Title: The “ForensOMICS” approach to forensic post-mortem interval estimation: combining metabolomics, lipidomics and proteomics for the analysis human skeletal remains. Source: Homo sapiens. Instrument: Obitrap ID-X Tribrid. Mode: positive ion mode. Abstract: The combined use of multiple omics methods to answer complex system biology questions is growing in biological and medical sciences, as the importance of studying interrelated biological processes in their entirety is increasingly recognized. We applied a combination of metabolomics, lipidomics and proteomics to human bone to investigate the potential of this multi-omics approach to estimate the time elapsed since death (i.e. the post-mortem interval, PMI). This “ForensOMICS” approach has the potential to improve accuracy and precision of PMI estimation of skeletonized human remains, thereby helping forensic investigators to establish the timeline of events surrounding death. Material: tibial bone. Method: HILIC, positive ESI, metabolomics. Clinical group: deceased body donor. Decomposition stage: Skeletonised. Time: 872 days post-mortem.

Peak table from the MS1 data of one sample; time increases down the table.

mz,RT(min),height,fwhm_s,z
709.444,8.34,6.4e4,14,2
567.360,8.34,4.8e4,3,-
493.984,8.34,4.2e4,2,-
964.713,8.34,3.9e4,8,-
132.101,8.34,4.9e5,4,-
593.441,8.34,2.5e5,11,-
476.306,8.34,2.0e5,14,1
747.532,8.34,2.0e5,11,-
432.280,8.34,2.0e5,21,-
388.254,8.34,2.0e5,43,-
681.995,8.34,2.0e5,14,-
726.021,8.34,1.5e5,39,1
601.438,8.34,1.3e5,40,-
549.916,8.34,1.2e5,15,-
645.464,8.34,1.1e5,11,2
535.399,8.34,1.1e5,14,-
643.405,8.34,9.9e4,10,-
689.992,8.34,9.7e4,15,-
667.979,8.34,9.6e4,14,-
548.392,8.34,9.3e4,4,-
665.418,8.34,9.0e4,12,1
814.073,8.34,8.6e4,4,-
756.031,8.34,8.2e4,12,-
621.391,8.34,8.1e4,5,-
792.562,8.34,6.2e4,21,-
687.431,8.34,6.1e4,12,-
327.200,8.34,6.0e4,14,-
478.974,8.34,5.8e4,6,-
577.743,8.34,5.5e4,15,-
563.067,8.34,5.3e4,6,-
186.148,8.34,5.3e4,6,-
582.036,8.34,5.3e4,3,-
740.462,8.34,4.7e4,15,-
534.051,8.34,4.6e4,4,-
273.064,8.34,4.4e4,5,-
800.058,8.34,4.4e4,8,-
202.154,8.35,3.8e5,7,1
143.614,8.35,1.4e5,3,-
182.057,8.35,1.1e5,5,-
287.196,8.36,4.2e5,4,1
126.054,8.36,2.2e5,7,-
182.984,8.36,1.3e5,3,-
117.102,8.36,7.0e4,4,-
366.993,8.36,5.0e4,6,-
771.051,8.36,4.5e4,5,-
144.590,8.37,1.4e5,4,-
445.287,8.37,4.1e4,7,-
119.089,8.38,1.1e5,2,-
173.460,8.38,9.5e4,4,-
345.213,8.38,5.7e4,5,-
533.717,8.38,4.6e4,17,-
552.685,8.38,4.2e4,18,-
681.493,8.39,3.0e5,3,-
703.506,8.39,2.9e5,15,-
309.178,8.39,2.4e5,2,-
637.969,8.39,2.3e5,3,-
725.519,8.39,2.3e5,31,-
659.982,8.39,2.2e5,14,-
144.110,8.39,2.2e5,4,-
549.415,8.39,2.1e5,21,-
615.956,8.39,1.9e5,4,2
689.490,8.39,1.8e5,13,-
593.943,8.39,1.7e5,4,2
748.033,8.39,1.7e5,3,-
144.124,8.39,1.5e5,5,-
344.227,8.39,1.5e5,15,-
143.615,8.39,1.5e5,4,-
623.953,8.39,1.3e5,3,-
505.389,8.39,1.1e5,15,2
579.927,8.39,9.5e4,13,-
537.675,8.39,8.7e4,5,-
696.436,8.39,7.7e4,19,-
592.418,8.39,7.2e4,5,-
778.044,8.39,7.0e4,7,-
665.920,8.39,6.7e4,8,-
775.483,8.39,6.1e4,4,-
816.639,8.39,5.9e4,19,-
581.701,8.39,5.5e4,14,-
508.659,8.39,5.5e4,5,-
221.200,8.39,4.3e4,4,-
389.257,8.39,4.2e4,40,-
571.929,8.40,1.3e5,16,-
513.887,8.40,4.4e4,13,-
261.180,8.41,1.2e5,3,-
118.088,8.42,4.2e5,5,-
118.090,8.42,4.1e5,5,-
235.164,8.42,1.6e5,5,-
176.139,8.42,1.5e5,6,-
119.092,8.42,1.1e5,5,-
118.101,8.42,1.0e5,5,-
119.083,8.42,9.6e4,3,-
156.042,8.42,8.2e4,5,-
118.094,8.42,7.6e4,5,-
494.811,8.42,5.7e4,3,-
118.450,8.42,4.6e4,2,-
580.428,8.42,4.4e4,2,-
117.725,8.43,4.8e4,5,-
118.448,8.43,4.3e4,6,-
119.083,8.45,1.2e5,2,-
441.209,8.45,1.1e5,5,-
534.052,8.45,8.9e4,5,-
731.457,8.45,5.9e4,19,2
143.958,8.45,5.6e4,9,-
119.093,8.45,5.0e4,2,-
226.154,8.45,4.5e4,5,-
533.339,8.45,4.2e4,7,-
140.068,8.46,2.6e5,5,-
791.558,8.46,1.3e5,7,-
130.086,8.46,9.7e4,5,-
257.146,8.46,7.9e4,2,-
652.410,8.46,7.6e4,28,-
240.180,8.46,6.6e4,20,-
643.906,8.46,4.8e4,22,-
799.555,8.46,4.7e4,23,-
438.378,8.46,4.2e4,13,-
814.575,8.46,4.2e4,10,-
523.334,8.46,4.2e4,6,-
687.932,8.46,4.1e4,4,-
400.182,8.46,4.0e4,3,-
602.441,8.46,3.9e4,18,-
769.544,8.47,1.6e5,23,-
579.425,8.47,1.1e5,44,-
460.311,8.47,5.9e4,8,-
819.509,8.47,4.3e4,9,-
200.113,8.48,4.9e4,4,-
770.046,8.50,1.4e5,14,1
152.070,8.50,1.2e5,4,-
608.384,8.50,9.0e4,34,-
835.584,8.50,6.3e4,16,-
504.336,8.50,4.3e4,10,-
592.752,8.50,4.2e4,11,-
145.097,8.51,2.4e5,29,-
571.427,8.51,1.8e5,14,-
328.232,8.51,9.1e4,31,-
813.571,8.51,8.7e4,6,2
372.259,8.51,7.7e4,27,-
704.509,8.51,7.7e4,6,-
513.386,8.51,7.5e4,21,-
416.285,8.51,7.2e4,31,1
948.716,8.51,4.6e4,17,-
753.470,8.51,4.4e4,6,-
689.490,8.52,1.1e5,26,-
126.054,8.53,2.5e5,10,-
306.892,8.53,7.6e4,12,-
277.215,8.53,6.2e4,5,-
426.198,8.53,4.9e4,5,-
345.144,8.57,1.1e5,4,1
143.081,8.58,8.5e4,4,-
132.076,8.59,7.3e4,3,-
777.542,8.60,5.6e4,34,-
104.070,8.60,5.4e4,5,-
229.154,8.61,2.4e5,13,-
748.534,8.61,7.7e4,13,-
215.138,8.61,6.1e4,6,-
313.186,8.61,4.7e4,3,-
401.261,8.61,4.3e4,21,-
188.139,8.61,4.2e4,3,-
433.283,8.61,4.2e4,18,-
173.461,8.63,6.9e4,2,-
836.085,8.63,6.6e4,13,-
189.123,8.65,9.2e4,7,-
173.459,8.65,5.6e4,7,-
558.417,8.66,4.7e4,6,-
303.154,8.68,2.0e5,5,1
385.171,8.70,1.4e5,3,1
792.059,8.70,1.2e5,9,1
711.503,8.70,1.1e5,5,2
125.986,8.70,1.0e5,41,-
734.018,8.70,9.5e4,3,-
682.495,8.70,9.3e4,9,-
687.430,8.70,7.2e4,16,-
599.378,8.70,5.2e4,8,-
858.098,8.70,4.9e4,6,-
879.610,8.70,4.7e4,5,1
708.509,8.70,4.6e4,5,-
753.970,8.70,4.5e4,3,-
749.036,8.70,4.4e4,3,-
836.587,8.70,4.4e4,3,-
734.520,8.70,3.9e4,3,-
126.054,8.71,2.4e5,9,-
144.982,8.71,1.7e5,33,-
564.357,8.71,1.2e5,33,-
113.107,8.71,1.1e5,7,-
241.154,8.71,8.9e4,5,-
726.522,8.71,8.3e4,12,-
638.469,8.71,7.9e4,23,-
115.086,8.71,7.7e4,5,-
904.690,8.71,7.1e4,4,-
300.201,8.71,6.7e4,16,-
778.043,8.71,6.4e4,4,-
383.228,8.71,5.7e4,7,-
288.118,8.71,5.3e4,3,-
709.945,8.71,5.0e4,4,-
548.392,8.71,4.7e4,3,-
607.093,8.71,4.2e4,9,-
775.985,8.71,4.2e4,5,-
479.309,8.71,4.1e4,3,-
328.196,8.71,4.1e4,5,-
320.171,8.73,1.1e5,4,1
308.071,8.73,4.9e4,5,-
